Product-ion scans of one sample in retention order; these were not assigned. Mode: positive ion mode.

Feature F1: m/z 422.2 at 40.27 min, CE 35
30-100%:
207.0,225.0,242.9
5-30%:
161.1,165.0,224.4,242.3,403.7,404.4,405.1,413.1
0-5%:
163.1,189.0,331.9,340.7

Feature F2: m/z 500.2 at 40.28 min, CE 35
30-100%:
308.1
5-30%:
179.0,193.0
0-5%:
161.0

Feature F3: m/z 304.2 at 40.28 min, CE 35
30-100%:
183.0
5-30%:
111.0,135.0,147.0,152.9,286.1,287.0
0-5%:
165.1

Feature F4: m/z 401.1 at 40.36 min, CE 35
30-100%:
286.0,383.2
5-30%:
177.0,194.3,231.1,239.2,258.1,270.3,284.0,311.2,326.7,337.2,355.3,357.3,365.3,372.3,373.5,376.4,382.2,384.3,392.3
0-5%:
193.1,221.3,256.3,303.2,339.2,364.5

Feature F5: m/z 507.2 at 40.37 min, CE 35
30-100%:
295.2,427.3,443.1,461.3,489.2
5-30%:
277.0,296.1,301.1,315.1,321.3,337.2,345.3,354.6,355.2,360.2,369.2,383.2,385.3,394.9,399.2,407.1,409.4,418.2,425.1,435.3,445.2,453.3,460.6,462.2,463.2,471.1
0-5%:
195.1,349.4,365.0,391.4,401.1

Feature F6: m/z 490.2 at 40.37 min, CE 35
30-100%:
361.1
5-30%:
153.0,183.0,258.2,308.1,343.3,415.1,444.2,472.3
0-5%:
446.2

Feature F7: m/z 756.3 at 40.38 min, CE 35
30-100%:
327.2,495.3,576.3,594.4,738.2
5-30%:
282.3,311.3,380.2,443.2,449.9,496.4,507.3,512.2,527.6,542.3,575.3,593.5,610.4,618.1,623.2,640.3,662.0,677.6,689.0,689.9,704.1,711.1,719.9,724.3,729.8,730.9,734.1,737.3
0-5%:
491.5,665.0,738.9

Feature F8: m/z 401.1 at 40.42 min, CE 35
30-100%:
177.0,286.1,382.4,383.2
5-30%:
145.0,158.1,175.1,221.5,231.2,239.0,258.1,269.1,270.2,284.3,311.0,319.8,329.7,337.3,339.3,343.0,354.7,355.3,356.3,357.2,365.2,370.3,371.1,389.5,391.5,392.3,393.9
0-5%:
240.3,366.1,373.3,381.0,384.2

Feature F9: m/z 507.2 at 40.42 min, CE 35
30-100%:
369.3,427.2,443.3,461.2,471.2,489.2
5-30%:
160.8,184.8,287.3,293.3,295.1,321.1,325.3,339.3,351.2,355.2,357.3,361.2,365.2,381.1,383.3,385.2,395.2,401.2,409.3,411.2,413.1,415.3,425.1,435.1,442.7,445.2,453.2,462.1,490.1
0-5%:
283.1

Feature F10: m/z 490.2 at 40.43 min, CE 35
30-100%:
183.1,361.1
5-30%:
153.0,258.1,308.0,343.2,415.3,444.2,472.2
0-5%:
443.2

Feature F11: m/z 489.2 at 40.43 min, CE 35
30-100%:
443.2,445.2
5-30%:
229.1,365.2,374.2,375.2,377.2,383.2,403.2,419.2,421.2,425.3,427.2,435.1,453.3,471.2
0-5%:
325.2,339.3,367.2,395.2

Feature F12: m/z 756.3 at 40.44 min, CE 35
30-100%:
327.3,495.4,527.3,576.2,640.4,641.6,669.7,724.5,737.4,738.4
5-30%:
283.4,315.0,335.2,375.3,381.1,401.2,449.2,464.4,489.2,490.3,496.3,506.4,510.3,513.3,526.5,555.3,560.2,563.3,593.3,594.3,595.2,623.3,646.6,666.4,682.2,744.6

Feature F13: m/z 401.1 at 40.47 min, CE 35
30-100%:
177.0,286.2,383.2
5-30%:
201.2,225.2,226.9,230.9,239.1,258.1,268.4,269.2,270.1,284.1,285.2,305.2,311.3,320.4,325.1,337.1,339.3,341.2,348.2,349.5,354.4,355.2,357.1,364.7,365.4,373.1,378.2,382.5,390.0,391.8
0-5%:
333.2,336.0,369.6

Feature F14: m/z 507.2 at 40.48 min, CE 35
30-100%:
427.4,443.1,445.3,461.1,471.2,489.2
5-30%:
295.1,307.1,315.3,319.2,337.2,339.3,355.3,359.2,365.1,367.1,369.1,382.8,383.4,385.1,387.1,401.3,407.3,409.3,413.2,421.3,423.0,425.3,432.3,453.3,462.3
0-5%:
161.0,265.0,351.2,397.3,411.3

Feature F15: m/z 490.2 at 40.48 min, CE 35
30-100%:
308.1,361.1
5-30%:
153.0,183.0,258.2,343.3,415.3,443.4,444.2,472.2

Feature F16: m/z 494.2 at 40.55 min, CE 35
30-100%:
193.0
5-30%:
161.1,332.2,415.2,442.1,448.2,450.5,451.2,456.3,476.2,477.3,485.0
0-5%:
315.2,388.2,404.3,428.3,458.1

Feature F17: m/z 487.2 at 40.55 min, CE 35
30-100%:
261.2,325.4,383.2,401.0,442.5,443.3,469.1
5-30%:
161.1,194.2,199.1,220.2,227.1,264.9,295.0,305.2,307.1,316.1,324.3,337.2,340.2,357.3,360.4,367.5,368.4,372.1,373.5,380.0,388.0,389.2,396.8,399.3,430.6,441.3,451.2,457.1,468.1

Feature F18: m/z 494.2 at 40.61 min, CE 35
30-100%:
193.1,456.4,476.3
5-30%:
161.0,247.2,301.3,393.7,404.0,408.4,419.4,421.7,442.3,451.3,452.9,454.5,458.2,475.2,477.3,482.1,485.0
0-5%:
143.2,226.3,275.3,329.5,448.6,449.2

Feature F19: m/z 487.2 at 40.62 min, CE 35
30-100%:
261.1,325.1,469.4,478.2
5-30%:
163.2,199.3,212.1,228.3,239.4,242.8,274.3,295.3,304.1,317.1,340.0,355.4,359.1,365.1,368.3,373.3,374.3,375.4,381.3,394.9,397.3,415.2,427.0,437.8,439.3,443.6,444.4,445.8,451.1,456.4,468.1,472.3

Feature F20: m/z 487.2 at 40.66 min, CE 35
30-100%:
261.2,325.1,355.3,443.3,468.1,469.3
5-30%:
206.0,216.2,259.2,269.9,284.2,284.9,323.1,326.3,337.3,339.1,340.1,348.6,359.3,361.4,364.9,368.6,381.5,395.1,397.1,407.4,413.8,419.3,427.3,429.3,439.6,441.1,451.7,457.2,459.5,470.0

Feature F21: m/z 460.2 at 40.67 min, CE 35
30-100%:
296.9,298.3,320.2,352.4,416.5,442.3
5-30%:
157.0,179.2,186.3,212.1,219.4,237.0,252.2,274.1,285.1,299.2,311.1,328.1,328.9,331.2,335.5,345.3,347.1,374.2,375.0,385.2,395.4,396.3,414.3,415.3,418.5,421.8,424.3,437.7,440.5,443.8

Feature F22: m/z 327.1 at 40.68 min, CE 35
30-100%:
251.0,270.1,309.1
5-30%:
133.0,174.8,177.1,200.5,201.1,205.2,214.8,223.1,228.1,229.0,233.1,269.1,271.1,281.1,285.3,291.0,299.0,308.4

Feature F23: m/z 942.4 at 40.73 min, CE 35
30-100%:
762.2
5-30%:
633.3,718.3,780.3

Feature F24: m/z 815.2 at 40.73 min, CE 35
30-100%:
526.3,564.3,666.8,739.5,772.9,796.4,797.3
5-30%:
347.1,411.4,450.7,452.2,454.6,468.1,506.0,507.2,523.3,527.4,537.1,554.4,582.3,641.3,649.7,663.6,668.6,682.6,683.6,711.1,722.3,754.5,756.1,758.6,777.1,778.8,785.8,787.1,804.6

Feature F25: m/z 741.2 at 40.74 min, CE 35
30-100%:
287.1,595.0
5-30%:
329.2,433.1,449.2,473.4,578.8,618.3,636.7,678.4,679.4,722.4
0-5%:
619.2,728.8

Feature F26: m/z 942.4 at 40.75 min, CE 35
30-100%:
762.3,780.3
5-30%:
633.2,718.3,763.3,781.3
0-5%:
634.3

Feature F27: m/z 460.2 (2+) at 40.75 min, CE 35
30-100%:
297.2,298.0,399.2,424.0,437.7,442.0
5-30%:
161.1,211.8,217.2,226.8,227.9,234.2,256.0,269.2,295.3,309.7,315.0,327.6,332.2,340.4,343.1,344.0,347.5,353.2,384.4,395.2,403.3,415.1,416.3,425.3,442.7,443.3,451.6,573.2,739.6,862.4

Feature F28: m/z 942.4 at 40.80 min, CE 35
30-100%:
762.3
5-30%:
633.3,718.4,780.2

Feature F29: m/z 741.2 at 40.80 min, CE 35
30-100%:
287.1,433.1,595.1
5-30%:
449.2,577.1,579.1
0-5%:
415.1

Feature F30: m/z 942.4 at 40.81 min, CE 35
30-100%:
762.2,780.3
5-30%:
633.3,718.3,763.3,781.3

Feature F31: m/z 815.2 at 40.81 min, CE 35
30-100%:
526.3,652.7,740.9,783.3,792.2
5-30%:
285.3,347.3,505.2,507.9,509.5,527.2,540.3,563.8,564.4,632.4,643.2,654.0,667.3,669.3,682.1,683.5,684.4,693.4,699.7,700.6,719.2,720.6,721.4,722.5,724.5,754.9,762.7,771.9,796.3,797.4,798.4

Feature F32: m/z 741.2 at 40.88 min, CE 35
30-100%:
287.1,595.0
5-30%:
433.1,449.0
0-5%:
579.0

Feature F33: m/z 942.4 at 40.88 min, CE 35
30-100%:
762.2
5-30%:
633.3,718.2,780.3

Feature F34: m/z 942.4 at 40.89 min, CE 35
30-100%:
762.3,780.3
5-30%:
633.2,718.3,763.3

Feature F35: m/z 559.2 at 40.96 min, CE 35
30-100%:
207.0,366.1
5-30%:
160.0,175.1,191.1,324.1,351.2,353.3,369.2,397.2,408.3,498.2,510.1,516.3,528.3
0-5%:
390.2,541.2

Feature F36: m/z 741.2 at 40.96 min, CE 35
30-100%:
287.1,288.1,435.2,597.2
5-30%:
289.1,331.4,398.4,433.0,434.2,448.9,450.1,451.0,499.5,527.5,543.5,578.5,579.3,581.3,594.5,595.3,612.5,614.3,622.8,630.5,644.9,655.3,661.8,709.7,725.4,726.4,728.8
0-5%:
399.2,511.1,593.7,625.4,638.9

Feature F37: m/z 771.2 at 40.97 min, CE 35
30-100%:
317.1,625.0
5-30%:
343.4,461.2,462.5,463.2,478.9,571.4,607.3,609.2,624.1,752.3,753.3
0-5%:
302.0,486.1,487.3,589.2,608.4,735.2

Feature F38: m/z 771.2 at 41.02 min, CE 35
30-100%:
317.1
5-30%:
463.2,479.1,624.6,625.2

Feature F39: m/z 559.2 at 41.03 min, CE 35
30-100%:
207.0,353.2,366.1
5-30%:
159.9,175.1,191.0,324.1,351.2,369.1,397.1,498.2,510.3,528.3
0-5%:
480.1,492.2,516.3

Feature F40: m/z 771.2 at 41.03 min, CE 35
30-100%:
317.1,318.2,463.2,625.0,626.2
5-30%:
343.2,402.2,413.4,427.3,462.2,464.1,479.3,480.2,487.1,505.0,506.4,522.1,553.3,589.1,591.7,607.0,608.3,609.3,610.0,620.3,651.1,666.9,688.3,702.4,723.5,728.2,736.1,746.1,751.0,753.2,754.4

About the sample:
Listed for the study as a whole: Daucus carota, Capsicum annuum, Malus pumila, Brassica oleracea var. italica
Mass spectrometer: LTQ-FT (Thermo Fisher Scientific)
Sample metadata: isolate: KDRI2022_SE62_KP010; tissue: peeled fruit; organism: Citrus unshiu
Title: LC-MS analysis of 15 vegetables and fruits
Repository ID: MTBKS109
